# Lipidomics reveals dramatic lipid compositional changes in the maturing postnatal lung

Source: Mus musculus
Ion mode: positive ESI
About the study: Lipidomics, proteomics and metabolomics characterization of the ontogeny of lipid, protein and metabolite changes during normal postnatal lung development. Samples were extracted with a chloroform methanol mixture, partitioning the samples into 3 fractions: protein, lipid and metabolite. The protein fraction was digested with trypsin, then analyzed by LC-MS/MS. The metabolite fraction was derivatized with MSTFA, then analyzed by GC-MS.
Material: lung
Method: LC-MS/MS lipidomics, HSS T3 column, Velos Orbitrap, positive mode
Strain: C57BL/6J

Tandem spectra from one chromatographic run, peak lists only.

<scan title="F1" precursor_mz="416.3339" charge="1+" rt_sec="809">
<peak_mz>85.1046 144.9332 171.0547 219.1748 237.2267 241.1113 255.1544 269.1089 283.2229 339.2601 340.1033 353.1653 357.2208 358.2427 371.1302 398.1779 399.2281</peak_mz>
<ab>60 301 34 127 263 31 215 64 38 594 87 35 1000 99 145 154 50</ab>
</scan>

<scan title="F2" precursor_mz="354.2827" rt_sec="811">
<peak_mz>103.0198 175.0534 267.0164 294.1572 309.0736 336.1714 337.1661</peak_mz>
<ab>1000 664 69 42 46 63 350</ab>
</scan>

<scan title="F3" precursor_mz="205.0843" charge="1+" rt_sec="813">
<peak_mz>143.1683 144.9304 148.0775 149.0120 163.0308 163.9462 177.0626 187.0526</peak_mz>
<ab>34 1000 50 86 164 74 98 119</ab>
</scan>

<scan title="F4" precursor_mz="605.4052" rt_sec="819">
<peak_mz>265.1669 267.1817 321.2475 462.7212 473.1309 486.9037 502.2225 503.1984 513.2191 529.3480 532.0801 545.1732 546.3784 547.3159 547.9565 560.4432 561.2856 561.9677 562.7999 574.3311 576.2947 583.5235 587.2698 588.2993</peak_mz>
<ab>160 96 31 39 64 46 36 440 123 30 209 95 171 1000 39 263 39 34 42 56 52 34 116 93</ab>
</scan>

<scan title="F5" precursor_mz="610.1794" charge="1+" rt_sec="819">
<peak_mz>104.1066 149.0440 167.0546 184.0724 221.0830 225.0415 239.0934 281.0498 285.0082 299.0599 344.9748 355.0679 400.9818 415.0346 418.9931 431.2137</peak_mz>
<ab>68 189 55 37 258 34 188 118 427 258 63 1000 103 78 93 57</ab>
</scan>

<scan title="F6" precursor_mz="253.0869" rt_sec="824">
<peak_mz>138.1147 151.1320 178.1971 181.1445 193.1288 194.2007 195.0797 196.1803 210.9955 217.1968 235.1449 236.2657</peak_mz>
<ab>295 43 155 30 48 57 128 555 260 50 1000 441</ab>
</scan>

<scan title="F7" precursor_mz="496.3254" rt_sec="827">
<peak_mz>104.1065 184.0721 185.0757 186.0763</peak_mz>
<ab>97 1000 232 186</ab>
</scan>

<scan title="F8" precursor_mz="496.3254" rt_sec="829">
<peak_mz>183.9919 184.9712 186.0300 451.4531 476.3300 478.2854 479.3083</peak_mz>
<ab>736 251 201 46 35 1000 54</ab>
</scan>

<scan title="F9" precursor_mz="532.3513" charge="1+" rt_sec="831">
<peak_mz>431.1405 473.1460 487.2755 514.5276 515.3510</peak_mz>
<ab>217 85 1000 52 534</ab>
</scan>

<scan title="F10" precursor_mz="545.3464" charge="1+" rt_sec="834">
<peak_mz>184.0709 284.1883 285.2295 300.1089 307.0361 333.8400 405.1556 438.1291 443.2065 463.3582 467.2262 469.2706 471.2191 472.2238 473.8907 484.8283 486.2397 487.1044 489.1699 490.1334 501.0207 516.1201 519.2015 523.3672 524.1948 526.8031 527.4424 528.2644</peak_mz>
<ab>127 258 1000 78 112 65 60 65 83 74 81 103 603 238 60 206 131 110 159 102 60 80 77 96 81 218 849 429</ab>
</scan>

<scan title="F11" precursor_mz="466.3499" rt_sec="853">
<peak_mz>121.0940 123.0287 137.0555 143.0969 145.0973 149.1069 189.1766 227.2365 245.2758 246.1281 263.2449 297.1616 311.3004 323.1360 389.2750 403.2434 405.2558 406.1026 407.1934 408.2238 421.4084 422.2317 423.1645 430.4330 431.2810 434.3511 448.3526 449.2953</peak_mz>
<ab>178 187 129 125 346 146 124 115 346 231 144 144 153 167 164 402 161 115 632 219 541 166 207 184 121 174 841 1000</ab>
</scan>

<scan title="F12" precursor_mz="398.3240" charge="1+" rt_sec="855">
<peak_mz>85.0734 219.1648 227.1912 237.2044 241.0988 255.1598 269.2198 283.1822 297.2427 299.1270 339.2257 340.1735</peak_mz>
<ab>110 147 37 231 67 113 106 98 32 59 1000 82</ab>
</scan>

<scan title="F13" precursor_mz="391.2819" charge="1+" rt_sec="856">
<peak_mz>113.1337 148.9622 167.0592 260.9751 279.0974 347.0192 373.2994 374.2615</peak_mz>
<ab>228 1000 143 230 960 55 176 36</ab>
</scan>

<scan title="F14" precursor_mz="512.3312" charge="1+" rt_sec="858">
<peak_mz>183.9975 494.3115 495.3542</peak_mz>
<ab>508 1000 160</ab>
</scan>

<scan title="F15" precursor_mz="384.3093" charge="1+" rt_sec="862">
<peak_mz>103.1219 174.9504 183.9851 226.9767 248.2925 254.2981 271.0472 272.0743 296.2317 299.1209 302.1411 310.8970 313.2732 321.3272 324.1154 325.2391 327.1495 337.2665 339.2692 340.0862 341.0335 366.2105 367.2059</peak_mz>
<ab>329 288 141 604 42 49 422 1000 89 43 32 43 280 31 117 154 64 233 596 50 75 314 542</ab>
</scan>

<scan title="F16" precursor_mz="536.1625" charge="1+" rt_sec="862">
<peak_mz>149.0440 167.0545 221.0826 223.0623 225.0417 239.0931 281.0495 299.0600 341.0163 344.9743 359.0263 415.0345</peak_mz>
<ab>442 168 91 78 34 66 503 1000 54 217 151 398</ab>
</scan>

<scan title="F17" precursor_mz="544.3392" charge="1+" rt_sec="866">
<peak_mz>183.9827 266.2556 284.2198 302.3071 481.2828 526.3948 527.3629</peak_mz>
<ab>943 80 1000 83 34 845 56</ab>
</scan>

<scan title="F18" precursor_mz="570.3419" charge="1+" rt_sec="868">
<peak_mz>124.9993 184.0723 185.0759 186.0766</peak_mz>
<ab>31 1000 321 200</ab>
</scan>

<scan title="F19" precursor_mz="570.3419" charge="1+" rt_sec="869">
<peak_mz>184.0305 185.0223 186.0048 552.3397 553.3502</peak_mz>
<ab>636 238 128 1000 40</ab>
</scan>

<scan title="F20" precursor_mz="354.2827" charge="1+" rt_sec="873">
<peak_mz>103.0338 175.0565 267.0005 336.3176 337.1784</peak_mz>
<ab>1000 642 62 78 344</ab>
</scan>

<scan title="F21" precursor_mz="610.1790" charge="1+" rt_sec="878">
<peak_mz>104.1064 149.0440 167.0544 184.0721 221.0827 239.0933 281.0493 285.0080 296.0554 299.0601 314.0653 344.9735 355.0677 400.9822 415.0342 418.9924</peak_mz>
<ab>49 144 61 264 236 156 112 316 77 221 44 48 1000 100 81 76</ab>
</scan>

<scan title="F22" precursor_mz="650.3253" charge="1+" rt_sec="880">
<peak_mz>104.1065 184.0722 221.0043 239.0149 266.0619 284.0725 351.2146 487.2057 534.2794 550.3234</peak_mz>
<ab>1000 86 64 55 121 42 208 45 143 77</ab>
</scan>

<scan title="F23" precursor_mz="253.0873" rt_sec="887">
<peak_mz>138.0992 139.0438 154.0947 178.1169 181.0927 194.1473 195.0251 196.0972 197.0029 207.2000 210.9685 217.1932 235.1085 236.0846</peak_mz>
<ab>226 44 46 151 42 53 114 514 59 38 265 40 1000 290</ab>
</scan>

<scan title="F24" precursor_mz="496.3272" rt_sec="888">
<peak_mz>104.1065 105.1097 124.9993 184.0722 185.0758 186.0765 478.3187 496.3271</peak_mz>
<ab>375 102 30 1000 262 210 58 94</ab>
</scan>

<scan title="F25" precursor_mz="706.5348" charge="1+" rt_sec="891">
<peak_mz>183.9660 185.0498 603.1070 604.1801 632.2274 644.9850 646.2523 661.4846 662.4478 676.9359 684.4006 685.0347 688.2661 689.3605</peak_mz>
<ab>1000 31 390 121 50 56 88 225 82 44 32 43 60 95</ab>
</scan>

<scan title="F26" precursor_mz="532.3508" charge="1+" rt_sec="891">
<peak_mz>319.1066 375.1697 431.2315 487.2936 532.3512</peak_mz>
<ab>50 1000 812 282 39</ab>
</scan>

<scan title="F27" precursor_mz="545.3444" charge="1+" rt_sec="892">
<peak_mz>184.0723 185.0758 186.0766</peak_mz>
<ab>1000 351 228</ab>
</scan>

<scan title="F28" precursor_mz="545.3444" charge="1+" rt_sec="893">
<peak_mz>183.9676 184.9607 185.9849 405.3495 527.3126 528.3273 529.3296</peak_mz>
<ab>936 342 140 46 441 1000 317</ab>
</scan>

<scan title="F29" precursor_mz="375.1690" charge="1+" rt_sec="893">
<peak_mz>263.0453 319.1075 375.1700</peak_mz>
<ab>499 1000 515</ab>
</scan>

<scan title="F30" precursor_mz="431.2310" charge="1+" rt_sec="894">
<peak_mz>98.9837 208.9515 263.0450 319.1072 361.0241 373.1891 375.1697 416.2390</peak_mz>
<ab>1000 63 385 807 38 75 536 484</ab>
</scan>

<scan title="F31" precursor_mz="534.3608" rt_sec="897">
<peak_mz>104.1066 184.0723 375.1693 376.1735 377.1760 431.2338 432.2353 433.2382 475.2405 488.2979 489.3005 534.3613</peak_mz>
<ab>459 62 103 453 543 44 428 1000 920 110 657 222</ab>
</scan>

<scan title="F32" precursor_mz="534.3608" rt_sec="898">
<peak_mz>432.2486 433.2655 475.2192 488.2324 489.3051</peak_mz>
<ab>86 181 181 162 1000</ab>
</scan>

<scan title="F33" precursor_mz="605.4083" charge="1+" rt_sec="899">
<peak_mz>532.0643 546.1804 547.3317 587.0020 588.4755</peak_mz>
<ab>112 169 1000 47 69</ab>
</scan>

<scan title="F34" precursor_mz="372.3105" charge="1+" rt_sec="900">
<peak_mz>85.0115 211.2033 313.1833 314.2273 327.1398 354.1523 355.2473 356.0862</peak_mz>
<ab>134 107 1000 89 39 39 33 264</ab>
</scan>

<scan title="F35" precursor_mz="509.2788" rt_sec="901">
<peak_mz>184.0064 184.8796 227.2294 312.2035 361.1499 361.8453 363.1889 448.8156 449.4409 450.3219 451.2583 453.2876 454.1541 464.8191 466.1397 478.9470 491.3121 492.3838 501.4608</peak_mz>
<ab>1000 32 39 38 112 49 152 31 44 34 72 154 47 62 59 56 113 208 36</ab>
</scan>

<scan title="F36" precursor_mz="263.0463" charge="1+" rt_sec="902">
<peak_mz>95.1313 105.0921 123.1197 153.1992 175.0967 177.0249 185.2074 193.2036 203.0709 204.1039 207.1383 218.2500 221.1310 222.0150 227.1729 245.1964 246.1730</peak_mz>
<ab>36 109 78 75 36 103 43 63 238 48 63 40 32 79 35 1000 121</ab>
</scan>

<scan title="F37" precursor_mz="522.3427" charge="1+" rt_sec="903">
<peak_mz>104.1065 184.0722 185.0757 186.0764</peak_mz>
<ab>36 1000 361 269</ab>
</scan>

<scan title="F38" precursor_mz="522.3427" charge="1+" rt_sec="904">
<peak_mz>184.0282 185.0157 186.0202 504.2909 505.0052</peak_mz>
<ab>785 355 244 1000 57</ab>
</scan>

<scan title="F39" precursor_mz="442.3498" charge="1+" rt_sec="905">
<peak_mz>103.1337 109.1173 111.1491 123.1231 125.1268 137.1054 139.1166 144.1672 144.9880 151.1135 161.1336 175.1944 179.1567 184.0070 221.1390 239.2085 245.1439 263.2466 271.1907 281.2243 283.2585 365.3129 383.3336 397.3498 420.4528 424.2610 433.3850 442.3434</peak_mz>
<ab>10 17 11 19 29 18 11 12 103 30 10 14 15 26 109 259 82 58 25 25 10 45 227 58 18 28 19 1000</ab>
</scan>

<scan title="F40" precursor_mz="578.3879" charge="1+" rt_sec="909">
<peak_mz>135.1710 184.0895 240.0096 316.2530 381.2036 386.7457 395.1773 417.4720 423.3756 426.1569 435.1101 486.3971 502.3322 518.2462 519.2084 520.3665 521.3766 526.7783 537.1936 541.0232 542.3008 547.7618 548.6877 555.9805 560.3651 561.2659 565.2776 569.2467</peak_mz>
<ab>68 398 79 72 72 97 80 124 59 55 61 60 60 364 179 1000 79 319 85 81 83 183 167 57 725 147 88 150</ab>
</scan>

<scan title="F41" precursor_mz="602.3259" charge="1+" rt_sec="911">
<peak_mz>483.3294 502.8735 542.3015 543.1607 544.3257 550.8414 584.2717 585.4099</peak_mz>
<ab>49 34 1000 67 134 42 108 58</ab>
</scan>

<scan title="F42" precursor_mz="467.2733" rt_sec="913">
<peak_mz>104.1126 125.0108 184.0235 313.2332 385.4221 407.1878 416.0811 422.2847 423.1744 434.3088 436.5334 445.4029 449.2148 450.3270 450.9353</peak_mz>
<ab>43 35 353 55 33 62 42 33 52 31 45 45 1000 662 44</ab>
</scan>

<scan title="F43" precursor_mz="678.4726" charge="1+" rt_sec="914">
<peak_mz>121.0641 131.0695 133.0852 147.0795 149.0951 163.1109 165.0899 177.1110 184.0722 191.1048 209.1158 247.2042 273.2193 291.2302 335.2552</peak_mz>
<ab>134 73 783 119 50 44 153 175 1000 34 65 394 49 595 33</ab>
</scan>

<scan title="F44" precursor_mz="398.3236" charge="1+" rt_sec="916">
<peak_mz>84.9916 157.0468 219.1633 227.0797 237.1888 241.0787 255.1766 269.1381 283.1630 297.1451 339.2050 340.2184 398.3263</peak_mz>
<ab>118 32 174 37 230 92 129 111 161 45 1000 88 527</ab>
</scan>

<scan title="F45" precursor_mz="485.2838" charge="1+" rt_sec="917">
<peak_mz>111.0658 147.0708 184.0474 184.9865 221.1026 288.1494 291.3300 299.1916 359.2949 378.3565 382.1808 392.8742 394.0217 403.2363 404.3176 413.4777 425.1494 426.2722 427.2821 429.4933 433.9621 440.4391 443.3379 451.9202 467.2287 468.4816 473.7016 476.7372</peak_mz>
<ab>79 71 332 136 85 71 228 150 832 231 108 961 119 78 82 109 226 91 637 86 81 390 183 72 1000 438 182 871</ab>
</scan>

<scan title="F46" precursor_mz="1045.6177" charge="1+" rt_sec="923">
<peak_mz>485.2510 504.2555 520.3300 526.2053 542.3220 543.5293 544.3859 546.0547 611.6327 667.2492 708.3792 714.8706 786.3500 801.7122 829.3502 904.6504 942.5591 943.5626 953.4406 984.5909 989.4834 994.6366 1002.8998 1015.8431 1022.1755 1027.3126</peak_mz>
<ab>107 73 1000 100 472 384 140 33 53 40 53 74 250 95 74 40 31 66 51 333 74 110 43 223 75 83</ab>
</scan>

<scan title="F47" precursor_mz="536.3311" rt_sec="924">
<peak_mz>184.0145 280.9815 503.0908 518.3249 519.1213 520.0764</peak_mz>
<ab>1000 187 278 901 776 33</ab>
</scan>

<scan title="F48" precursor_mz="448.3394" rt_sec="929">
<peak_mz>269.1776 313.2159 329.0920 389.3434 403.1671</peak_mz>
<ab>48 96 109 44 1000</ab>
</scan>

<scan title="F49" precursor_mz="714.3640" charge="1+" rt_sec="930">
<peak_mz>342.7775 366.4236 449.1894 473.1841 520.4946 543.4823 564.9681 567.2045 573.6550 576.3615 611.3365 616.4332 630.3120 633.3831 650.4357 653.3237 656.3456 669.6102 670.3472 672.3445 679.5787 682.5573 683.9913 692.9044 696.3944 697.5576 706.3901 714.3563</peak_mz>
<ab>101 101 91 124 1000 92 143 98 155 94 180 91 105 106 109 125 184 297 211 111 238 132 211 148 429 108 94 272</ab>
</scan>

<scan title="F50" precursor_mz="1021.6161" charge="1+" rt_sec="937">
<peak_mz>299.1608 456.2985 520.3496 542.4473 543.3486 544.3389 557.7644 623.4594 653.1044 674.3338 675.3228 742.3900 767.3049 852.3352 899.4714 912.5486 917.2588 918.5897 924.6465 931.6859 937.2194 946.3843 960.5885 970.0618 970.9153 977.4294 1003.8535</peak_mz>
<ab>151 104 717 224 273 52 102 51 152 80 110 34 108 60 222 86 463 899 199 59 99 136 1000 249 40 360 227</ab>
</scan>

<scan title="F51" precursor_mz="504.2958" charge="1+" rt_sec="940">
<peak_mz>361.2696 362.2366 363.2895 486.2587 487.3005</peak_mz>
<ab>236 198 1000 142 87</ab>
</scan>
